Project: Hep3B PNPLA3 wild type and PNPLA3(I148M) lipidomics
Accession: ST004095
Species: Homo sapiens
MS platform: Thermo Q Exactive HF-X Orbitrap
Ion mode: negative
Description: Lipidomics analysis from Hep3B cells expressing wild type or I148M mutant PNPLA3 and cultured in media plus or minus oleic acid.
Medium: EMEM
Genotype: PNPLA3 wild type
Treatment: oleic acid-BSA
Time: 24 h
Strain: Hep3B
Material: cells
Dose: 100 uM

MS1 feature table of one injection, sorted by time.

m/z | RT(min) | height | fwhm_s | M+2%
396.891 | 15.18 | 4.0e4 | 9 | -
326.188 | 15.18 | 4.0e4 | 37 | -
732.625 | 15.18 | 3.6e4 | 13 | -
682.528 | 15.20 | 2.0e5 | 8 | -
565.557 | 15.20 | 1.0e5 | 11 | -
288.937 | 15.20 | 9.9e4 | 14 | -
404.929 | 15.20 | 9.8e4 | 10 | -
846.670 | 15.20 | 9.2e4 | 17 | -
204.970 | 15.20 | 7.9e4 | 10 | -
409.311 | 15.20 | 7.2e4 | 12 | -
313.238 | 15.20 | 7.2e4 | 13 | -
414.889 | 15.20 | 6.1e4 | 7 | -
755.579 | 15.20 | 6.0e4 | 8 | -
727.599 | 15.20 | 5.9e4 | 10 | -
457.388 | 15.20 | 5.5e4 | 13 | -
914.610 | 15.20 | 5.5e4 | 27 | -
854.591 | 15.20 | 4.8e4 | 6 | -
328.904 | 15.20 | 4.7e4 | 7 | -
257.212 | 15.20 | 4.6e4 | 15 | -
248.969 | 15.20 | 4.6e4 | 7 | -
329.233 | 15.20 | 4.4e4 | 15 | -
231.985 | 15.20 | 4.2e4 | 12 | -
309.171 | 15.20 | 3.9e4 | 13 | -
341.306 | 15.20 | 3.8e4 | 11 | -
760.514 | 15.20 | 3.7e4 | 42 | -
232.986 | 15.21 | 3.2e5 | 13 | -
226.965 | 15.21 | 2.7e5 | 10 | 15
709.647 | 15.21 | 2.5e5 | 13 | -
264.934 | 15.21 | 2.1e5 | 11 | -
212.910 | 15.21 | 1.7e5 | 40 | -
304.914 | 15.21 | 1.7e5 | 11 | -
537.525 | 15.21 | 1.6e5 | 12 | -
294.953 | 15.21 | 1.5e5 | 11 | -
397.369 | 15.21 | 1.5e5 | 12 | -
368.961 | 15.21 | 1.3e5 | 13 | -
551.541 | 15.21 | 1.3e5 | 12 | -
440.889 | 15.21 | 9.6e4 | 8 | -
483.442 | 15.21 | 9.1e4 | 13 | -
582.881 | 15.21 | 8.4e4 | 12 | -
297.153 | 15.21 | 8.4e4 | 145 | -
267.010 | 15.21 | 8.3e4 | 8 | -
611.563 | 15.21 | 8.2e4 | 13 | -
336.942 | 15.21 | 8.0e4 | 10 | -
400.909 | 15.21 | 7.4e4 | 10 | -
455.411 | 15.21 | 6.4e4 | 15 | -
238.932 | 15.21 | 6.4e4 | 8 | -
430.930 | 15.21 | 6.2e4 | 8 | -
394.892 | 15.21 | 6.1e4 | 8 | -
733.524 | 15.21 | 5.9e4 | 5 | -
369.338 | 15.21 | 5.7e4 | 6 | -
247.819 | 15.21 | 5.5e4 | 11 | -
398.912 | 15.21 | 5.5e4 | 7 | -
229.144 | 15.21 | 5.3e4 | 14 | -
334.997 | 15.21 | 5.1e4 | 9 | -
356.924 | 15.21 | 5.0e4 | 7 | -
593.588 | 15.21 | 4.5e4 | 13 | -
265.148 | 15.21 | 4.4e4 | 29 | -
549.525 | 15.21 | 4.1e4 | 9 | -
243.196 | 15.21 | 3.8e4 | 14 | -
268.954 | 15.21 | 3.8e4 | 5 | -
525.470 | 15.21 | 3.6e4 | 10 | -
228.905 | 15.23 | 3.5e5 | 34 | -
509.494 | 15.23 | 3.5e5 | 11 | -
655.508 | 15.23 | 3.3e5 | 7 | 38
481.332 | 15.23 | 3.2e5 | 12 | -
701.584 | 15.23 | 2.7e5 | 10 | 11
446.906 | 15.23 | 2.6e5 | 9 | -
523.509 | 15.23 | 2.6e5 | 10 | -
906.635 | 15.23 | 2.6e5 | 7 | -
439.416 | 15.23 | 2.6e5 | 12 | -
362.941 | 15.23 | 2.0e5 | 8 | -
708.548 | 15.23 | 2.0e5 | 6 | -
520.910 | 15.23 | 1.7e5 | 13 | -
499.435 | 15.23 | 1.7e5 | 14 | -
743.595 | 15.23 | 1.7e5 | 10 | -
425.400 | 15.23 | 1.6e5 | 12 | -
236.105 | 15.23 | 1.6e5 | 12 | -
514.893 | 15.23 | 1.5e5 | 10 | -
411.384 | 15.23 | 1.4e5 | 11 | -
1314.063 | 15.23 | 1.3e5 | 6 | 34
294.179 | 15.23 | 1.3e5 | 13 | -
765.570 | 15.23 | 1.2e5 | 6 | -
221.154 | 15.23 | 1.1e5 | 13 | -
666.514 | 15.23 | 1.1e5 | 8 | -
372.901 | 15.23 | 1.0e5 | 7 | -
1340.065 | 15.23 | 9.7e4 | 5 | -
332.922 | 15.23 | 9.6e4 | 9 | -
528.470 | 15.23 | 9.0e4 | 12 | -
511.473 | 15.23 | 8.9e4 | 14 | -
582.530 | 15.23 | 8.3e4 | 11 | -
757.647 | 15.23 | 8.0e4 | 8 | -
239.092 | 15.23 | 7.9e4 | 14 | -
910.654 | 15.23 | 7.8e4 | 43 | -
1395.872 | 15.23 | 7.2e4 | 6 | -
706.600 | 15.23 | 7.2e4 | 7 | -
383.353 | 15.23 | 7.1e4 | 11 | -
299.259 | 15.23 | 7.1e4 | 13 | -
872.565 | 15.23 | 7.0e4 | 30 | -
283.264 | 15.23 | 7.0e4 | 11 | -
508.876 | 15.23 | 6.6e4 | 8 | -
